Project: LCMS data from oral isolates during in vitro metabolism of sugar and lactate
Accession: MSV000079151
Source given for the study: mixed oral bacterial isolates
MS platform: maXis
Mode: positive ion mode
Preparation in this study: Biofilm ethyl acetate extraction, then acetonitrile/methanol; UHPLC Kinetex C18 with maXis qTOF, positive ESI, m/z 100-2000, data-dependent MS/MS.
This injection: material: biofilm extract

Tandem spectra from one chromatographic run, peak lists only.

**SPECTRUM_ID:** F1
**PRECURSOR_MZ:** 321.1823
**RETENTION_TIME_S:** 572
#m/z (Th)	Abund
115.0545	16
135.1154	14
136.9281	15
147.1156	13
154.9467	13
167.0451	13
181.0336	13
188.1501	15
189.0493	13
190.1564	14
201.1610	22
215.1818	26
229.1669	14
257.2301	13
275.2424	26
287.1578	16
287.2388	27
301.2098	19
303.1857	15
305.2434	22
319.1970	16
321.1807	100

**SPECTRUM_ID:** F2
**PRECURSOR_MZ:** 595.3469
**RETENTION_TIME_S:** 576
#m/z (Th)	Abund
124.0819	16
235.8002	18
253.0948	15
294.6970	12
305.1780	13
320.1720	14
353.1883	12
365.1361	16
395.0774	13
428.1105	12
441.7444	17
468.7523	17
472.1193	13
474.5657	12
508.1636	12
525.3136	21
541.1451	13
553.3147	13
579.9752	12
593.3309	22
593.6814	12
595.3515	100

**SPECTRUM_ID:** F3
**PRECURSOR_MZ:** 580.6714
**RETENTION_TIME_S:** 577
#m/z (Th)	Abund
147.0798	24
171.0350	25
177.1122	50
221.1373	25
226.0953	29
315.2272	24
350.6758	23
355.2298	23
365.1399	23
407.2107	37
428.7491	30
448.7997	23
478.5716	30
486.7653	26
518.0952	24
531.6549	28
537.6556	31
543.7689	24
551.7898	25
573.9999	26
578.6567	56
580.6699	100

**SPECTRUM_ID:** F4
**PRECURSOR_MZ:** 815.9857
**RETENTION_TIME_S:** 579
#m/z (Th)	Abund
174.1096	14
177.1268	16
184.0747	100
185.0765	19
365.1307	20
476.3159	14
477.3404	12
516.4161	13
542.2803	14
602.4277	14
641.8520	13
642.8002	12
647.2178	12
665.7427	12
757.0933	19
778.4005	13
785.5072	13
804.5016	12
813.0139	12
813.6964	42
813.9675	13
815.9913	89

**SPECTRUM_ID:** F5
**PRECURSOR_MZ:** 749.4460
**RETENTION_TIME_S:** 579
#m/z (Th)	Abund
102.0670	11
117.0893	11
124.0332	10
133.0851	11
184.0712	10
219.1265	10
221.1432	11
280.1861	9
287.1783	10
341.3398	10
365.1345	21
405.8264	9
515.2635	10
606.6016	9
678.2845	9
686.8220	9
693.2784	10
705.9172	10
706.4249	14
711.3262	9
746.9759	9
749.4414	100

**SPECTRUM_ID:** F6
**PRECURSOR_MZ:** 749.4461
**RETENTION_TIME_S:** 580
#m/z (Th)	Abund
121.0524	8
146.0963	9
164.0161	10
217.0749	8
247.2150	8
253.1487	8
287.1748	9
334.1309	8
365.1397	17
423.2531	8
454.3301	11
497.3026	8
539.3320	7
551.0187	7
581.2253	7
603.3217	7
632.1324	8
683.4045	8
709.2872	9
714.4079	7
747.4818	13
749.4441	100

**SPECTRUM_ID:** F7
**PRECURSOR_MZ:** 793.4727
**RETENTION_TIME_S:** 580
#m/z (Th)	Abund
102.0670	23
135.0044	17
238.0671	22
306.9468	18
331.1871	17
365.1337	26
366.1273	23
404.9047	17
411.2890	19
454.3235	49
483.2239	19
496.1627	19
618.0215	21
621.5294	21
698.9965	18
728.4449	22
749.4578	18
749.9518	37
749.9963	17
750.4542	17
760.3328	18
793.4624	100

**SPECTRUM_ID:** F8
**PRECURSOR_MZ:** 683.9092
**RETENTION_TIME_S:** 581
#m/z (Th)	Abund
124.0797	5
133.0850	10
177.1108	7
215.0679	6
221.1401	6
243.1048	6
335.2558	5
341.2049	16
344.2297	11
345.8696	6
365.1360	100
366.1363	30
367.1438	5
371.2235	5
443.6747	5
521.1844	5
613.2117	8
646.3163	4
680.8957	5
681.3558	5
681.4125	7
683.9111	47

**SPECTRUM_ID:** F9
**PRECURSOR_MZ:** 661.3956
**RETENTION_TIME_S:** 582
#m/z (Th)	Abund
131.0745	6
155.0975	7
170.0214	6
312.1885	6
329.1401	6
365.1355	100
366.1382	13
395.3187	5
412.1651	5
426.9911	6
435.2556	5
451.0284	5
490.7028	6
511.1917	6
523.2811	5
596.2444	8
616.6021	6
617.9272	6
658.6702	6
658.9213	7
659.0169	6
661.3942	31

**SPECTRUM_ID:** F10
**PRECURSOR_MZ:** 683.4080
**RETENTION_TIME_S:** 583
#m/z (Th)	Abund
144.0730	5
175.1036	5
221.1378	7
232.1289	4
245.1945	5
256.1625	4
265.1645	8
266.8273	5
341.2086	77
342.2125	14
343.2160	7
365.1346	100
366.1373	35
367.1454	6
422.7413	4
463.2617	5
639.3644	5
644.0082	4
658.6798	5
680.9210	4
681.4244	4
683.4061	94

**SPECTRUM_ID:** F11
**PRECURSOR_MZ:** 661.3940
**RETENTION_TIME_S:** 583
#m/z (Th)	Abund
133.0840	7
166.0896	5
177.0999	6
212.1390	5
243.1562	5
291.2224	5
341.2098	18
353.2145	4
364.9093	6
365.1358	42
366.1412	12
401.1648	4
405.7299	4
463.2467	6
477.7358	5
482.9438	5
554.2560	4
595.3749	5
595.8460	5
617.1684	5
624.7882	5
661.3967	100

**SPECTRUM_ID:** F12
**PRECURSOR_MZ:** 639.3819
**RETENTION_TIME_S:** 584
#m/z (Th)	Abund
199.1830	7
243.1514	11
265.1654	8
288.9209	8
322.9749	7
331.6761	6
337.1095	7
341.2084	55
342.0090	9
342.2107	11
355.1734	6
365.1370	9
497.1249	7
532.7152	7
563.0853	7
575.6458	7
576.3288	7
602.7936	7
614.9834	8
636.4412	7
636.9009	8
639.3766	100

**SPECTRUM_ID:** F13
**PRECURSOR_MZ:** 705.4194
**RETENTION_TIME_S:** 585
#m/z (Th)	Abund
147.0893	9
177.1108	10
223.1453	10
321.1699	11
331.2014	9
341.2076	16
365.1342	89
366.1357	30
367.1358	9
378.9361	9
388.2793	14
399.2419	9
406.8924	9
408.8894	13
444.2870	9
661.9246	11
669.3159	9
701.9354	10
702.4117	16
702.9428	9
703.9034	9
705.4182	100

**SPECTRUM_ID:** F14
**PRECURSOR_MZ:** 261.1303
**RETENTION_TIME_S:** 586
#m/z (Th)	Abund
105.0725	6
118.9182	11
163.0616	13
165.1675	7
166.0716	16
169.0186	8
172.1210	9
179.9694	8
183.0879	12
187.1495	6
188.0763	11
194.9838	13
207.1195	11
212.9978	9
213.1605	9
214.9279	13
247.1242	12
259.2391	9
261.1286	100

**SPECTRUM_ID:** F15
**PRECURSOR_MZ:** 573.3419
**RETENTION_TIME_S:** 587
#m/z (Th)	Abund
131.0790	8
163.0731	7
291.1951	7
295.2163	7
298.0373	7
348.2832	8
368.0972	7
375.6924	8
401.1527	7
407.9053	7
427.1925	7
444.7693	7
470.1924	6
501.0729	7
510.0493	7
513.3988	8
530.8150	7
544.9756	7
551.2705	7
570.8329	7
571.2886	6
573.3430	100

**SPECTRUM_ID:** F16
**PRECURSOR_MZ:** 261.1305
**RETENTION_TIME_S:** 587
#m/z (Th)	Abund
107.0851	11
120.9582	10
149.0967	4
151.0300	6
187.1494	5
196.9088	8
200.1081	9
201.8574	8
217.8583	6
218.1215	10
221.1282	10
222.1919	8
222.9401	11
227.1797	8
232.1773	9
242.1995	9
246.2270	8
251.1197	12
259.1653	7
259.2779	10
261.1288	100

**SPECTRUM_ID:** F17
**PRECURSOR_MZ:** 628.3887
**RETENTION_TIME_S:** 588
#m/z (Th)	Abund
121.0655	3
133.0872	3
296.1643	3
311.1939	6
322.9732	19
323.9788	5
324.9722	11
325.2142	11
325.9745	9
326.2124	8
326.8801	4
327.2285	100
327.8235	3
328.2339	17
329.2302	4
330.1337	3
400.2603	3
595.3066	5
595.3516	7
595.8617	5
596.3470	5
625.3701	6

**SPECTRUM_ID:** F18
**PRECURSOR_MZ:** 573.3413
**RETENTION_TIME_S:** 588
#m/z (Th)	Abund
133.0642	5
134.9996	4
177.1174	4
209.1493	4
233.1913	6
243.1543	5
250.9462	4
303.1196	5
347.7077	4
391.8834	4
509.2809	4
530.3336	4
530.7736	4
557.6249	4
565.4014	6
570.3052	4
570.3384	4
570.6212	4
570.6807	4
570.8530	4
571.2775	5
573.3408	100

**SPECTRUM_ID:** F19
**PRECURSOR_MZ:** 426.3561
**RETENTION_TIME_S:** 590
#m/z (Th)	Abund
123.1083	8
146.9441	9
162.9460	9
179.0920	9
181.0871	8
199.1689	8
233.1006	8
262.0633	8
301.0305	8
302.0776	8
306.3088	8
309.2636	9
338.0601	9
338.2047	11
346.9103	8
367.2780	17
371.1122	10
373.2815	8
393.2557	9
421.8822	8
424.3138	9
426.3562	100

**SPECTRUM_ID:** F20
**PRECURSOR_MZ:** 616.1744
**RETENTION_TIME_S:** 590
#m/z (Th)	Abund
227.1852	11
254.1374	12
274.2281	11
297.2304	13
313.2161	18
314.2207	12
320.1469	13
327.2203	12
359.2129	11
416.9586	11
441.1211	11
498.1526	17
555.1624	13
556.0001	15
557.1584	69
558.1708	39
559.1573	11
572.9937	11
591.2734	13
613.3889	11
613.9855	14
616.1733	100

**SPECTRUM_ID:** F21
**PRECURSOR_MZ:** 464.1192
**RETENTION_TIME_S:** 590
#m/z (Th)	Abund
124.0176	11
167.1016	11
213.0360	100
228.0581	38
243.0334	10
257.1444	10
268.9771	10
294.8643	11
331.2194	9
338.1589	9
347.1661	9
348.7848	10
367.1891	10
405.2728	11
421.4245	10
425.1711	20
427.6862	10
431.0306	9
433.3103	9
443.1591	10
462.2897	10
464.1168	51

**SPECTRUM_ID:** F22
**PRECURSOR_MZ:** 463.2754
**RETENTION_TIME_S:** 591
#m/z (Th)	Abund
97.9906	10
109.1028	11
115.9570	10
121.0633	13
146.0913	11
197.0456	11
210.1204	12
213.0350	18
228.0599	22
243.1544	14
267.2630	13
297.1275	13
341.0857	13
358.0859	12
400.8936	11
415.2162	11
418.2601	14
421.3183	11
430.1799	11
443.1549	11
461.2888	10
463.2791	100

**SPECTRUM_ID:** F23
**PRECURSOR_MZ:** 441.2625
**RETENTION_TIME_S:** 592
#m/z (Th)	Abund
128.1471	13
131.0324	18
149.1331	15
163.0707	27
172.1151	18
229.0342	13
281.0993	14
315.1810	12
321.2411	13
343.1102	12
363.2943	12
376.1015	12
377.6701	12
402.0304	17
405.7377	14
408.0300	13
408.4642	13
410.1168	11
418.2642	15
419.3435	13
439.1212	13
441.2631	100

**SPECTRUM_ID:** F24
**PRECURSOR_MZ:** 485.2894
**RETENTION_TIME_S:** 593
#m/z (Th)	Abund
102.0649	5
168.9720	6
199.1242	9
221.1358	5
238.0424	5
257.1891	6
287.0869	5
300.8372	5
312.6845	5
314.7996	6
323.2310	5
339.2394	5
344.9671	5
353.2518	5
389.2130	5
433.3228	5
449.2422	5
460.7720	5
474.2578	5
482.7678	5
483.2978	5
485.2901	100

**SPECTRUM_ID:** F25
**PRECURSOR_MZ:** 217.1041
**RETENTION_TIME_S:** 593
#m/z (Th)	Abund
97.9867	8
131.0039	6
138.9969	8
159.1010	10
159.9683	8
172.1116	11
174.0937	5
174.9862	14
186.0783	12
187.1304	10
195.0255	9
215.1263	7
217.1042	100

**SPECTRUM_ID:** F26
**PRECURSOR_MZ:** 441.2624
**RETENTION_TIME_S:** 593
#m/z (Th)	Abund
133.0941	11
168.1039	9
172.1136	17
236.9628	9
257.1445	9
287.1341	8
331.1760	9
343.0329	10
347.2033	9
356.1379	9
371.1775	11
376.1324	11
387.2093	8
399.1821	8
399.3054	9
402.0293	12
403.0724	9
408.7982	8
416.1383	8
429.7715	11
438.7727	9
441.2624	100

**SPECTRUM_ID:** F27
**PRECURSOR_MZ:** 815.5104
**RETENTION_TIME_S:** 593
#m/z (Th)	Abund
124.9966	7
184.0734	100
185.0800	5
186.0837	5
200.1194	6
330.3001	6
362.0872	9
445.3027	6
489.1873	8
509.3215	6
535.9123	7
567.1966	7
574.8771	5
607.8614	7
637.8341	6
639.2573	6
683.3521	6
683.4249	6
760.1786	6
792.1021	6
813.6774	19
815.5052	63

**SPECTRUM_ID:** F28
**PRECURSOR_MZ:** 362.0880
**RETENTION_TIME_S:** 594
#m/z (Th)	Abund
116.0515	9
139.1354	5
145.1020	6
156.9909	24
163.0743	5
166.0665	6
169.1040	5
172.1150	35
174.1126	5
228.0853	15
229.0847	8
230.1531	6
247.1461	5
249.0458	5
259.0424	5
261.0367	6
301.1386	14
301.8633	6
310.1244	6
317.2373	5
353.2444	5
362.0885	100

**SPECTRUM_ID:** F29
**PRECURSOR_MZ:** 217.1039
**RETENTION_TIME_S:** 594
#m/z (Th)	Abund
110.9734	12
119.0854	13
131.0063	12
145.0469	13
150.0801	10
156.9944	16
171.0818	11
174.8824	13
189.9369	13
191.0824	10
195.1145	15
195.1450	13
217.1050	100

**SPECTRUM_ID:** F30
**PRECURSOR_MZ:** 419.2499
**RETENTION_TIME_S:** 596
#m/z (Th)	Abund
93.0793	12
142.0568	13
145.0133	18
149.0214	12
160.0967	12
171.0584	15
198.1339	12
209.1120	12
258.9825	13
264.2664	12
271.2078	14
297.1688	12
350.2620	14
353.2672	12
356.2393	17
358.2970	13
376.0861	13
400.0892	23
401.2764	13
408.0783	17
416.7502	13
419.2506	100

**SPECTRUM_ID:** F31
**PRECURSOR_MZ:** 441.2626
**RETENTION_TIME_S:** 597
#m/z (Th)	Abund
154.9513	4
199.0959	4
207.0508	3
214.1175	3
217.2038	3
221.1342	4
244.0148	3
272.1624	4
295.0216	3
310.3206	3
324.3233	3
371.4038	3
380.2194	3
385.2263	3
416.0287	3
420.1428	4
421.2899	4
421.3716	3
430.7870	3
438.3669	4
439.2532	3
441.2631	100

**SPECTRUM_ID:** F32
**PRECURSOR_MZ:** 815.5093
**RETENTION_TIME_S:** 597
#m/z (Th)	Abund
100.9921	3
120.9626	3
172.1090	3
184.0733	33
224.8371	3
232.1350	4
323.2060	5
375.1990	3
384.0281	3
431.8327	3
442.0037	2
477.1183	3
479.2464	2
502.0982	3
634.1881	5
644.1526	3
646.2101	3
765.2684	4
771.5409	3
813.1285	3
813.6855	11
815.5113	100

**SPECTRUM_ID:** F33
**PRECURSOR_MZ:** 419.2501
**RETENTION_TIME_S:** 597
#m/z (Th)	Abund
95.0850	7
135.0806	6
155.0678	6
196.1862	6
210.9521	7
216.9868	7
233.0638	7
248.8448	6
286.0695	12
293.1649	7
313.0929	7
328.2237	6
333.9852	6
353.2614	11
359.1074	8
359.2115	8
366.1222	6
391.0764	7
392.2185	7
392.9756	7
399.0827	6
419.2513	100

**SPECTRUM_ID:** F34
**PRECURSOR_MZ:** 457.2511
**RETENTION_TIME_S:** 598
#m/z (Th)	Abund
136.0690	12
137.0796	12
150.0885	18
166.0845	10
178.1265	12
218.1258	11
220.1587	10
221.1750	28
236.1622	10
251.0599	10
276.9142	10
285.1343	20
286.1470	15
290.1401	11
387.2603	15
388.3930	11
399.2617	12
408.1468	12
439.2549	13
444.8326	13
455.3126	22
457.2528	100

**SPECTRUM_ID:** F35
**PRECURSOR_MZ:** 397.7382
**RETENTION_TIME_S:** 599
#m/z (Th)	Abund
120.9758	26
156.0806	31
180.0095	31
214.1147	27
218.0582	28
222.9551	34
257.9622	29
270.1928	30
276.9771	27
292.8924	32
299.1861	27
331.1689	29
339.9804	27
356.3521	32
361.8658	33
367.8493	32
371.7875	27
376.0091	37
381.9484	27
382.0106	27
383.1628	32
397.7377	100

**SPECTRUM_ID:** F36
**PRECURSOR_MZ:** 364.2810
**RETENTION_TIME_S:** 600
#m/z (Th)	Abund
130.9971	3
140.0666	3
158.9280	3
167.9928	4
214.9134	4
245.1853	4
270.2256	3
287.1849	4
300.9133	3
303.1338	4
303.6989	3
305.2511	3
319.0122	5
323.1946	8
325.2144	8
327.2237	9
334.1309	3
342.7604	4
362.2387	7
362.2787	4
362.3204	4
364.2814	100

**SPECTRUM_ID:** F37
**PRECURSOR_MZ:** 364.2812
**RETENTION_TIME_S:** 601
#m/z (Th)	Abund
96.0754	16
124.0820	16
145.1021	14
148.9292	14
167.9957	17
168.9954	15
184.0830	15
193.1651	16
232.0381	15
245.1875	13
245.2258	18
287.2323	27
288.2517	18
297.9311	16
305.2458	32
325.2145	22
327.2274	56
343.1769	17
349.2714	21
359.2585	15
362.2068	14
364.2828	100

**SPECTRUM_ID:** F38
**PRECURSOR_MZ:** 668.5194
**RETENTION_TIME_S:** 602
#m/z (Th)	Abund
129.0704	8
173.1157	7
195.0979	7
212.1709	7
221.1373	8
225.9517	6
243.1701	7
271.1195	7
324.9115	8
326.2222	6
327.2271	100
328.2323	20
329.2365	12
340.2264	10
345.2497	6
359.1302	6
360.1265	6
365.1350	32
366.1435	15
438.9131	7
547.3995	6
581.6974	7

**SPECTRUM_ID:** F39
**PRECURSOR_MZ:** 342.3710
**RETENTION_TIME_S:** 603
#m/z (Th)	Abund
105.0347	7
119.0897	8
128.1450	8
158.9280	6
164.1231	6
174.1863	6
212.2371	8
213.2390	6
237.1284	7
239.2016	6
264.2714	6
265.2725	6
267.1005	6
269.3038	7
277.1097	6
279.8896	6
283.2792	6
285.1514	6
310.3138	10
313.6743	7
324.3270	6
342.3728	100

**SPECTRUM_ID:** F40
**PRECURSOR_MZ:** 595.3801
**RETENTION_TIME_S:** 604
#m/z (Th)	Abund
155.0677	1
174.0728	1
185.1213	1
199.0928	1
200.1033	1
204.0804	1
216.1083	1
243.1204	2
261.1621	1
294.2292	1
308.2540	7
309.2645	2
313.2120	2
327.2307	2
347.1621	1
392.1793	1
425.3109	1
443.1301	1
489.2712	1
509.2706	4
510.2862	1
595.3815	100

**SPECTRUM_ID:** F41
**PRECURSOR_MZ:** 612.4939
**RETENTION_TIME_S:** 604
#m/z (Th)	Abund
257.1924	4
308.2586	6
313.2198	6
314.2174	4
317.2374	4
323.1775	5
325.2164	10
326.2173	5
327.2289	100
328.2281	11
329.2325	7
341.2366	5
345.2392	4
435.3014	4
530.2057	4
547.8743	5
553.1462	4
555.1769	5
557.1626	6
567.0025	4
597.1634	4
609.3638	4

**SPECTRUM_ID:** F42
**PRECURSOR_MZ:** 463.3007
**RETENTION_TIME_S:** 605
#m/z (Th)	Abund
111.0392	4
127.0387	6
142.0663	4
188.0573	4
197.9464	3
199.0945	6
218.0759	4
264.1424	4
311.9286	4
343.1584	4
370.1470	4
374.1437	4
377.1915	5
378.1889	6
379.2113	4
385.1523	5
386.1836	7
403.1685	6
412.4644	4
424.2076	4
434.4714	4
463.3025	100

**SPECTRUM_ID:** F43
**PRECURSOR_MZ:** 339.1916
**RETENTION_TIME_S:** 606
#m/z (Th)	Abund
98.1011	18
149.0117	12
179.1106	12
189.0411	12
198.2265	12
203.0242	14
267.9730	12
268.2630	14
277.9518	12
283.9932	16
292.0825	15
293.1208	12
299.1724	16
301.1412	16
310.9030	16
324.2016	12
329.0862	12
337.1065	13
337.1827	16
337.2303	15
337.2761	19
339.1924	100

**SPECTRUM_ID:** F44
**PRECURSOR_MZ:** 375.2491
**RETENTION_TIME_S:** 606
#m/z (Th)	Abund
107.0834	11
147.0794	10
156.1304	10
161.1056	10
172.1143	9
182.0446	13
190.1427	9
201.9820	10
234.8782	10
234.9545	9
251.1041	9
299.1759	11
304.8862	10
309.2524	9
314.0975	11
319.1189	9
332.3471	9
338.8695	10
342.2153	11
354.2140	10
355.2560	10
375.2499	100

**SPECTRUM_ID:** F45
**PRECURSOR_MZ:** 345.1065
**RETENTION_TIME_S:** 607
#m/z (Th)	Abund
92.0607	1
95.0870	1
120.0831	1
122.0661	1
135.0090	1
137.1308	1
147.1131	1
156.1384	16
157.1396	2
163.0760	1
164.0721	1
211.1401	1
211.9622	1
214.0622	1
224.9505	1
287.2388	1
303.1753	1
342.3713	1
343.1804	1
343.2213	4
343.3801	1
345.1071	100

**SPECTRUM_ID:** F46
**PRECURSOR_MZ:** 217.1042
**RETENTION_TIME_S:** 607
#m/z (Th)	Abund
119.0810	13
127.0187	9
146.0289	10
153.9595	8
160.1194	11
160.9869	6
167.0811	10
167.9982	10
176.9360	15
194.9449	10
201.1907	12
205.9444	14
208.0573	13
209.9792	12
217.1042	100

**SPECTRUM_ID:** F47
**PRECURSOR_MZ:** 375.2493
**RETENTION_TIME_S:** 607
#m/z (Th)	Abund
107.0854	12
185.0536	15
185.0752	10
204.0832	8
209.1235	14
263.1987	9
298.1096	10
307.0025	8
315.2165	11
326.3407	13
327.2654	9
331.2232	10
333.1591	12
334.9789	10
341.6631	9
341.7220	12
342.1673	10
342.6645	13
344.1508	10
353.2369	14
364.6918	13
375.2502	100

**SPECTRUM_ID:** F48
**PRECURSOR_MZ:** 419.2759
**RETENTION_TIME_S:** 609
#m/z (Th)	Abund
127.0344	3
142.0615	2
144.0682	4
149.0242	3
155.0678	2
171.0636	4
187.0760	3
199.1048	2
200.0992	3
225.0341	3
277.1262	3
293.1391	3
295.1960	2
308.8535	3
333.1651	4
345.0965	3
371.1431	2
381.2796	3
384.1490	3
397.0855	2
410.8168	3
419.2759	100

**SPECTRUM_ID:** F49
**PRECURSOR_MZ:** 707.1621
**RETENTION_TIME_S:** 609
#m/z (Th)	Abund
122.0683	10
156.1388	62
157.1426	14
221.1363	10
269.1208	11
345.1034	14
346.1140	13
381.1475	9
381.3535	16
383.2573	10
385.0396	12
385.1756	15
385.3553	10
387.0997	9
388.2781	26
403.0558	13
405.0551	9
593.1674	9
661.0622	9
667.6949	10
705.4706	17
707.1636	100

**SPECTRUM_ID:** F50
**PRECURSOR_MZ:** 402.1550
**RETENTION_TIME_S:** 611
#m/z (Th)	Abund
105.0699	10
119.0867	15
121.1008	12
132.0927	9
133.1001	17
145.1015	17
146.1083	11
149.1333	13
157.1024	11
167.9925	71
168.9964	13
173.1340	14
175.1458	18
193.1564	14
207.1740	13
235.1679	37
343.2237	21
345.1044	19
346.1232	11
348.1089	10
369.0184	15
402.1533	100

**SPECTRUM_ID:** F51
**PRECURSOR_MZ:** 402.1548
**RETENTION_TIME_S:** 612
#m/z (Th)	Abund
95.0559	7
95.0889	8
109.0675	8
115.0587	7
131.0864	12
147.0776	14
147.1213	8
161.1308	8
167.9943	39
175.1167	8
175.1488	14
184.0761	13
191.1414	10
207.0336	8
217.1565	12
221.9992	8
235.1694	25
345.1070	15
350.9830	8
359.0018	8
360.0131	8
402.1547	100

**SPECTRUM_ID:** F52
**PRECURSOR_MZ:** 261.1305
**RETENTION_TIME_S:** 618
#m/z (Th)	Abund
128.8962	6
134.9349	5
135.0020	7
137.0609	10
160.8757	8
160.9893	8
163.0259	6
170.0862	9
172.9507	5
174.9903	5
182.0095	7
192.1015	10
203.1387	8
222.1771	8
226.1160	11
239.1829	7
243.2133	6
256.9338	8
259.0916	7
259.2102	9
259.2358	8
261.1295	100

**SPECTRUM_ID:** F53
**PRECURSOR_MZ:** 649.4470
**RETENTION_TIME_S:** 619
#m/z (Th)	Abund
167.9827	7
182.0982	8
221.1105	7
270.1273	9
288.8363	9
293.0457	7
310.0823	8
313.2056	8
325.1840	8
326.2184	11
327.2303	21
344.2134	7
345.1008	12
345.2346	16
346.2410	9
348.2462	8
370.1506	8
393.2163	7
441.2885	8
494.3554	7
631.6769	9
649.4478	100

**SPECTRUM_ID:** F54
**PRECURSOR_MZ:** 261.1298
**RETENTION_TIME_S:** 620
#m/z (Th)	Abund
133.0621	11
145.0205	13
149.1331	15
170.1044	14
183.9587	18
188.1145	8
188.1527	14
202.0384	7
203.1396	11
204.1287	13
215.1759	8
229.9870	11
230.9478	6
237.1191	13
240.9468	12
241.2743	16
242.1097	13
245.1010	10
247.0553	6
259.0885	14
259.1558	7
261.1315	100

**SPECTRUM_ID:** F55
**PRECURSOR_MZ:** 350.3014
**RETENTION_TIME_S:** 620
#m/z (Th)	Abund
124.0420	9
168.0136	10
173.0973	14
175.9974	11
184.0748	12
199.0735	12
235.1343	12
251.2017	10
254.9249	9
265.1524	12
267.2142	9
289.2017	11
295.1412	13
301.1629	10
307.1906	10
309.1837	9
309.2242	12
316.8439	8
317.1415	15
327.1897	9
338.7045	13
350.3022	100

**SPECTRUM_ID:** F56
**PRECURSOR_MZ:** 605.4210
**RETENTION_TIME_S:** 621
#m/z (Th)	Abund
135.0089	16
177.1584	14
183.0771	13
213.0355	11
220.0582	9
246.1147	12
266.0281	10
271.8768	10
301.2170	12
307.6688	14
319.2289	11
327.2258	18
328.2200	14
365.1783	10
385.1443	14
385.1794	10
397.1250	12
523.2946	11
572.3223	12
584.8356	13
603.2627	10
605.4199	100

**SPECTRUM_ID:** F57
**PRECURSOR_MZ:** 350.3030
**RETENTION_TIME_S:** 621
#m/z (Th)	Abund
98.9742	8
143.0667	9
146.0529	9
147.1179	17
161.1308	7
165.0933	9
211.1082	8
219.1734	10
233.0789	10
241.1198	7
247.2024	9
283.1485	6
303.1856	5
310.3031	8
311.9881	8
317.2018	9
322.1228	7
326.1465	8
330.3110	10
336.2951	7
338.6532	8
350.3009	100

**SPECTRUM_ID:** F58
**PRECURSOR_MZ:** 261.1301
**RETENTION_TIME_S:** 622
#m/z (Th)	Abund
131.0859	9
150.9053	6
151.0349	4
152.0663	8
161.0626	10
196.9228	6
218.9613	7
219.1056	4
219.1263	6
222.1118	10
223.0531	8
227.1047	5
233.1184	7
234.0187	6
245.2256	7
259.2807	7
261.1314	100

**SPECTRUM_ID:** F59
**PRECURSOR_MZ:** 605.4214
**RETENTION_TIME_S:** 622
#m/z (Th)	Abund
116.0492	10
150.8955	12
171.1130	13
172.1194	10
183.0851	10
297.2305	12
301.1445	10
303.2237	11
315.2447	11
327.2280	14
350.3029	16
361.9187	11
367.2883	10
393.3347	13
397.1330	12
495.2363	10
522.7758	11
546.9568	14
602.0457	12
602.2366	11
603.2040	13
605.4192	100

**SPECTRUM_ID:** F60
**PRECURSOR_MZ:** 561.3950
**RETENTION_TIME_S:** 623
#m/z (Th)	Abund
201.1201	8
221.1371	8
226.9578	9
234.9210	8
240.1751	8
253.1137	8
261.1556	10
271.2471	7
282.8438	8
326.1249	7
385.1716	8
403.0164	7
408.2230	10
408.3276	9
433.3228	8
470.1709	9
493.2983	7
521.3297	8
534.7841	8
558.3272	8
559.2711	9
561.3932	100

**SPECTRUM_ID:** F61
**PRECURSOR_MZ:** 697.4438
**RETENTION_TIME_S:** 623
#m/z (Th)	Abund
165.1598	10
178.1133	10
189.0902	14
211.0995	13
265.1524	13
284.9060	12
325.2378	11
327.2224	14
334.9752	12
341.2034	12
347.0743	14
355.8112	15
357.1113	11
394.3104	13
395.2869	11
409.9015	14
503.2493	11
631.8619	13
675.9689	14
694.4584	12
694.9504	12
697.4446	100

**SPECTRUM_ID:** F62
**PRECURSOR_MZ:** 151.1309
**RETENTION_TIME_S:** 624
#m/z (Th)	Abund
68.9513	1
93.0697	1
95.0733	1
106.0642	3
107.0813	1
108.0844	1
116.0599	1
120.0812	10
122.0957	1
132.0065	1
133.0872	2
134.0976	34
135.1045	100
136.1077	9
148.1124	3
149.1199	2
151.1313	19

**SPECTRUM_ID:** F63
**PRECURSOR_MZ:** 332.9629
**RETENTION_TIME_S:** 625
#m/z (Th)	Abund
107.9997	9
109.0072	9
134.9997	9
163.0234	7
165.9768	21
166.9868	100
167.9878	13
168.9837	8
194.9227	7
198.9499	8
204.9512	11
231.1747	9
250.9337	10
256.9722	7
266.9215	9
293.1513	9
295.1583	14
303.1371	7
313.2514	11
327.1573	10
331.2256	9
332.9642	95
